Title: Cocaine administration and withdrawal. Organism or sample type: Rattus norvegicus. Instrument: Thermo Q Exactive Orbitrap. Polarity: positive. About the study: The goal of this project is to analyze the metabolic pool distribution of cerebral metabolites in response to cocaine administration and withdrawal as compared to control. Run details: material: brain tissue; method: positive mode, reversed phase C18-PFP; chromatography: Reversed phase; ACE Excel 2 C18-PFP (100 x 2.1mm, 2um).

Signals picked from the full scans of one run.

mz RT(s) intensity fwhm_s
146.2 31 8.5e5 4
136.9 33 1.7e6 4
138.1 33 4.7e5 4
166.1 33 4.2e5 3
234.8 33 2.4e5 4
180.9 33 1.5e5 4
164.8 33 8.1e5 4
122.9 34 6.5e6 4
150.9 34 3.3e6 4
105.1 34 1.4e6 4
218.8 34 1.2e6 4
166.9 34 6.6e5 4
139.0 34 6.6e5 4
119.1 34 6.2e5 4
133.0 34 4.3e5 4
220.9 34 4.1e5 4
219.9 34 3.5e5 4
121.1 34 2.7e5 4
178.8 34 2.7e5 3
149.0 34 1.7e5 4
89.2 34 1.5e5 4
232.8 34 3.7e5 3
233.9 34 1.7e5 4
103.3 35 4.3e5 4
147.2 35 2.8e6 2
107.1 37 5.3e5 3
168.9 37 5.2e5 3
191.0 37 4.6e5 3
207.0 37 3.1e5 3
274.9 37 2.5e5 2
342.8 37 2.1e5 3
494.7 37 1.7e5 2
326.8 37 1.6e5 3
290.9 37 1.6e5 2
562.7 37 1.5e5 2
478.6 37 1.5e5 2
410.8 38 1.6e5 2
213.2 38 4.7e5 2
194.1 38 3.8e5 2
296.8 38 1.8e5 2
